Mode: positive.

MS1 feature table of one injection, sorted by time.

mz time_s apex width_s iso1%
302.616 358 1.1e4 3 30
583.264 358 6.2e3 3 29
398.326 358 2.4e4 4 22
269.647 358 1.4e4 3 -
526.292 358 2.1e4 3 27
197.172 358 1.3e4 275 -
370.354 359 5.2e3 30 -
570.279 359 5.7e3 4 33
236.999 359 4.7e3 6 -
303.648 359 2.4e4 3 29
473.196 360 1.5e4 3 -
579.292 360 1.3e4 4 25
635.252 360 1.1e4 5 27
619.279 360 8.2e3 5 31
502.295 360 2.8e4 2 22
337.273 360 1.5e4 4 22
590.320 360 1.3e4 2 31
500.273 360 1.0e4 3 -
460.276 360 6.1e3 4 24
318.129 360 5.7e3 5 -
455.186 360 5.1e3 4 -
561.283 360 4.4e3 4 -
457.400 360 1.1e4 3 -
508.339 360 8.5e3 3 27
479.186 360 7.0e3 4 -
349.100 360 4.7e3 6 36
188.919 361 1.1e4 2 -
316.053 361 1.1e4 1 -
231.908 361 8.6e3 13 -
273.955 361 6.3e3 3 -
100.112 361 4.5e3 2 -
81.520 361 2.2e4 123 -
643.280 361 2.0e4 4 26
659.249 361 1.9e4 5 29
361.272 361 8.6e3 5 -
603.293 361 3.6e4 5 -
520.752 361 3.4e4 2 -
291.646 361 3.2e4 3 27
271.660 361 3.0e4 3 40
566.320 361 2.5e4 2 -
321.623 361 2.5e4 3 15
539.312 361 2.5e4 2 54
621.287 361 2.3e4 3 23
330.127 361 2.2e4 4 36
558.293 361 1.8e4 3 23
279.818 361 1.8e4 2 -
605.295 361 1.7e4 4 23
520.873 361 1.5e4 2 44
627.297 361 1.2e4 3 -
313.634 361 1.1e4 3 42
542.558 361 1.1e4 2 -
459.355 361 1.0e4 3 -
439.362 361 7.0e3 3 24
589.793 361 7.0e3 3 23
588.309 361 6.7e3 4 48
551.310 361 6.0e3 2 -
588.316 362 6.7e3 3 48
319.194 362 5.6e3 4 -
281.645 362 5.3e3 3 -
240.099 362 4.6e3 4 -
327.076 362 5.1e3 3 -
480.344 362 1.1e4 4 27
472.341 363 5.0e3 3 29
237.619 363 4.6e3 3 -
546.353 363 2.3e4 3 28
292.653 363 6.3e3 2 38
431.187 363 4.9e3 4 26
369.350 364 1.9e4 54 -
337.320 365 5.1e3 2 -
330.336 365 1.2e4 3 23
303.231 365 1.4e4 3 20
448.340 366 2.0e4 3 26
448.344 366 2.1e4 3 26
466.293 366 8.8e3 2 24
231.618 367 1.2e4 3 23
253.649 367 9.5e3 3 30
462.227 367 6.5e3 2 -
332.330 367 6.3e3 2 23
82.014 367 5.2e3 16 -
235.169 367 1.6e4 3 -
446.263 367 8.5e3 3 -
419.185 367 6.7e3 3 -
273.646 368 2.8e4 3 25
592.290 368 5.1e3 2 29
528.306 368 4.5e3 2 -
340.320 368 4.6e3 3 -
399.770 368 4.6e3 66 -
466.328 369 1.8e4 3 21
327.231 369 9.7e3 7 25
286.310 369 5.7e3 2 -
246.623 369 2.7e4 3 22
476.274 369 1.9e4 3 22
530.322 369 1.9e4 4 24
492.240 369 1.2e4 3 23
449.195 369 1.2e4 3 23
506.359 369 9.8e3 3 -
546.358 369 7.4e3 4 27
452.279 369 5.7e3 2 -
304.653 369 4.7e3 3 48
279.233 370 3.9e4 4 -
570.354 370 1.8e4 3 27
546.353 370 7.4e3 3 27
494.792 370 6.1e3 2 -
318.118 370 8.2e3 3 -
502.345 370 8.1e3 3 30
318.621 370 7.7e3 3 -
356.859 370 5.5e3 2 51
457.204 370 5.4e3 3 27
618.246 370 5.3e3 3 -
597.282 370 3.6e4 3 26
459.250 370 3.4e4 3 19
336.222 370 3.2e4 2 18
276.654 370 2.5e4 4 28
280.170 370 1.9e4 3 41
301.633 370 1.8e4 4 43
507.324 370 1.5e4 2 67
295.193 370 1.5e4 3 16
518.732 370 1.3e4 2 -
762.979 370 1.3e4 1 79
259.658 370 1.3e4 3 39
991.669 370 9.4e3 2 54
269.163 370 9.2e3 3 -
269.647 370 8.7e3 3 -
557.798 370 7.8e3 3 54
267.943 370 7.3e3 2 -
549.304 370 6.7e3 2 69
526.300 370 6.2e3 2 60
374.188 370 6.1e3 3 41
406.760 370 5.9e3 3 55
797.475 370 5.3e3 2 -
354.232 370 5.3e3 2 22
805.463 370 5.0e3 2 -
565.786 370 4.9e3 3 -
524.299 370 4.8e3 3 49
765.979 370 4.7e3 2 108
527.311 370 4.4e3 3 52
281.171 370 4.4e3 2 -
336.219 371 2.8e4 3 21
497.972 371 1.6e4 2 -
564.314 371 1.4e4 3 35
356.529 371 9.9e3 2 -
586.306 371 9.4e3 2 32
665.260 371 5.7e3 4 -
619.273 371 5.0e3 4 -
576.277 371 4.8e3 3 -
648.273 371 4.6e3 3 40
504.344 371 8.5e3 3 17
332.330 373 1.8e4 3 24
98.961 373 8.5e3 51 -
239.966 373 6.6e3 6 -
255.945 374 8.4e3 5 -
371.265 374 5.2e3 29 -
884.590 374 4.5e3 3 50
124.086 374 2.9e4 80 -
840.565 374 1.1e4 3 45
272.933 374 5.4e3 8 -
337.272 374 5.3e3 4 -
165.988 374 4.7e3 30 -
139.987 375 3.7e4 52 -
504.310 375 1.3e4 3 25
144.982 375 6.2e3 100 -
115.962 375 6.0e3 108 -
285.221 375 5.3e3 5 -
359.190 375 4.8e3 3 -
99.512 375 4.4e3 55 -
796.540 375 3.6e4 3 37
90.507 375 1.2e4 54 -
801.494 375 6.7e3 3 47
91.504 375 5.0e3 50 -
303.231 375 2.8e4 4 19
292.654 375 2.2e4 3 30
329.246 375 8.3e3 3 22
600.349 376 1.4e4 2 26
757.468 376 2.1e4 3 32
336.311 376 1.6e4 2 -
782.567 376 1.3e4 2 39
560.224 376 6.0e3 2 -
725.554 376 5.9e3 1 43
808.582 376 5.9e3 2 43
305.246 376 5.6e3 3 -
780.542 376 4.9e3 2 -
291.253 376 2.5e4 2 15
335.277 376 1.8e4 2 -
538.243 376 1.7e4 2 32
365.136 376 1.2e4 2 22
555.236 376 8.7e3 2 -
288.600 376 8.1e3 2 -
484.253 376 7.5e3 2 62
151.096 376 6.1e3 2 -
467.208 376 5.7e3 2 -
353.164 376 4.5e3 2 -
454.788 377 2.7e4 2 -
357.261 377 2.7e4 3 18
255.628 377 2.5e4 2 26
490.224 377 2.1e4 3 23
603.298 377 1.8e4 1 23
433.231 377 1.7e4 3 21
492.743 377 9.4e3 2 -
465.277 377 8.8e3 2 64
510.212 377 8.6e3 2 30
436.495 377 8.2e3 2 -
718.883 377 5.8e3 2 -
476.499 377 4.4e3 1 -
945.521 377 3.4e4 2 45
282.277 377 2.1e4 3 19
739.902 377 1.3e4 2 70
472.214 377 1.3e4 3 -
907.574 377 1.1e4 2 47
505.275 377 9.6e3 2 61
431.185 377 7.6e3 3 21
393.237 377 6.6e3 3 -
475.249 377 6.5e3 1 -
929.548 377 6.0e3 2 55
450.360 377 5.2e3 2 -
318.114 377 5.1e3 4 -
691.462 377 5.1e3 3 -
513.261 377 2.9e4 2 41
472.769 377 1.4e4 2 -
487.298 377 1.2e4 3 33
993.123 377 1.2e4 2 45
494.517 377 1.0e4 2 -
463.763 377 1.0e4 3 47
988.068 377 8.5e3 2 -
483.239 377 5.9e3 5 40
318.621 377 5.6e3 1 -
342.510 377 5.3e3 2 -
514.261 377 4.9e3 2 -
540.315 377 4.6e3 6 -
581.296 378 4.1e4 2 18
486.302 378 3.9e4 2 60
971.598 378 1.7e4 3 57
752.943 378 1.4e4 2 46
792.427 378 7.7e3 2 -
760.924 378 7.2e3 2 89
565.312 378 6.9e3 2 -
393.242 378 5.9e3 3 -
366.334 378 5.7e3 3 -
136.930 378 5.2e3 5 -
177.957 378 1.8e4 6 -
971.587 378 1.6e4 2 60
981.630 378 9.7e3 2 122
837.840 378 8.1e3 2 124
647.435 378 7.7e3 4 -
990.613 378 6.6e3 2 -
729.416 378 6.3e3 3 -
983.134 378 4.6e3 2 -
259.658 378 3.5e4 4 -
503.277 378 2.3e4 3 -
990.118 378 1.2e4 3 24
685.391 378 1.1e4 3 33
660.489 378 8.8e3 2 34
260.658 378 8.0e3 5 -
296.054 378 6.1e3 5 -
832.845 378 4.7e3 2 -
499.472 379 3.9e4 3 -
259.661 379 3.4e4 3 -
517.816 379 8.4e3 3 -
185.074 379 4.9e3 3 -
517.312 379 3.1e4 3 -
771.965 379 3.1e4 3 78
444.367 379 3.0e4 3 26
502.214 379 2.6e4 2 -
478.549 379 2.5e4 2 -
500.985 379 2.0e4 3 -
507.553 379 1.9e4 3 -
522.796 379 1.9e4 3 38
503.438 379 1.5e4 1 -
485.774 379 1.4e4 3 -
763.619 379 1.3e4 2 -
926.515 379 1.2e4 3 45
641.365 379 1.2e4 3 34
268.318 379 1.0e4 4 -
796.971 379 9.8e3 4 -
730.407 379 9.8e3 3 71
159.947 379 8.9e3 4 -
336.219 379 7.9e3 3 -
270.144 379 7.3e3 4 -
774.460 379 7.0e3 3 49
314.028 379 6.4e3 4 -
603.412 379 6.4e3 5 -
275.634 379 6.2e3 5 -
200.973 379 5.2e3 5 -
516.643 379 5.2e3 3 79
539.284 379 4.6e3 2 52
525.299 379 2.9e4 3 39
518.732 379 2.5e4 4 -
258.643 379 2.4e4 4 -
516.047 379 2.1e4 3 -
521.638 379 1.5e4 3 64
485.779 379 1.2e4 3 -
997.680 379 9.1e3 4 -
681.420 379 7.3e3 3 127
873.190 379 5.3e3 3 80
269.160 380 1.7e4 3 -
351.201 380 1.5e4 4 73
297.145 380 1.4e4 5 30
502.345 380 9.9e3 6 -
291.617 380 8.5e3 5 -
543.274 380 7.5e3 4 61
140.542 380 6.8e3 5 -
268.824 380 6.4e3 3 -
298.145 380 6.2e3 5 -
290.176 380 4.3e3 5 -
269.647 380 2.7e4 3 -
289.177 380 2.0e4 5 43
342.335 380 9.9e3 5 22
362.519 380 4.4e3 4 51
775.985 380 2.8e4 3 82
564.315 380 2.2e4 5 31
374.189 380 1.3e4 5 39
534.790 380 1.3e4 4 29
482.739 380 1.3e4 5 -
805.465 380 1.1e4 4 71
148.532 380 6.5e3 5 -
557.290 380 6.4e3 5 -
564.772 380 5.9e3 5 -
765.980 381 3.1e4 4 89
535.296 381 2.9e4 5 35
277.154 381 2.3e4 6 -
553.795 381 1.5e4 4 51
797.474 381 1.3e4 5 71
557.798 381 1.3e4 5 44
559.384 381 1.2e4 4 -
565.783 381 1.1e4 5 -
277.665 381 1.0e4 5 -
566.292 381 7.2e3 4 44
768.002 381 6.6e3 3 86
143.951 381 5.0e3 4 -
597.282 381 3.6e4 4 29
240.099 381 1.1e4 6 -
521.330 381 7.5e3 3 -
788.989 381 7.1e3 2 94
402.357 381 2.9e4 3 -
522.589 381 2.6e4 2 -
301.633 381 1.6e4 4 37
318.119 381 8.6e3 4 -
602.273 381 7.0e3 6 -
778.988 381 5.7e3 1 96
606.307 381 1.2e4 3 26
272.666 381 9.3e3 3 49
318.614 381 8.1e3 4 -
240.267 381 6.3e3 3 -
586.302 381 6.1e3 4 -
435.307 381 5.0e3 3 55
306.129 382 1.4e4 5 27
595.280 382 1.4e4 4 32
365.134 382 1.1e4 3 22
560.412 382 8.4e3 4 32
532.621 382 5.5e3 2 -
471.330 382 3.0e4 3 -
399.251 382 2.5e4 3 -
555.293 382 2.1e4 5 21
603.298 382 1.7e4 3 23
611.249 382 1.6e4 5 23
400.550 382 1.6e4 2 -
488.583 382 7.5e3 2 -
614.328 382 5.3e3 3 -
516.386 382 1.5e4 2 -
509.285 382 6.6e3 3 -
465.261 382 6.1e3 4 25
255.144 382 4.4e3 3 -
427.306 383 4.0e4 3 -
421.233 383 3.3e4 3 -
472.361 383 2.9e4 3 -
315.180 383 5.4e3 4 -
383.278 383 2.6e4 4 -
428.335 383 2.6e4 3 20
271.154 383 1.1e4 3 17
384.307 383 1.0e4 4 24
327.236 383 8.3e3 3 25
97.991 383 2.3e4 6 -
167.011 383 7.7e3 5 -
255.945 383 5.9e3 6 -
570.340 384 1.8e4 4 26
473.265 384 1.6e4 4 22
118.064 384 1.5e4 8 -
531.268 384 9.9e3 3 22
140.998 384 9.9e3 7 -
130.966 384 7.5e3 7 -
61.008 384 6.1e3 7 -
115.963 384 5.9e3 7 -
356.279 384 5.8e3 4 -
128.019 384 5.3e3 6 -
239.966 384 4.6e3 5 -
184.984 384 4.5e3 6 -
158.027 384 2.2e4 7 -
214.918 384 1.9e4 5 -
81.520 384 1.8e4 7 -
142.976 384 1.8e4 6 -
317.209 384 1.6e4 3 -
337.274 384 1.6e4 4 21
547.235 384 1.0e4 4 24
110.008 384 9.8e3 5 -
123.040 384 8.3e3 7 -
112.977 384 6.7e3 6 -
156.041 384 5.9e3 5 17
128.950 384 5.4e3 8 -
99.512 384 4.3e3 7 -
124.086 384 2.5e4 6 -
84.960 384 1.8e4 5 -
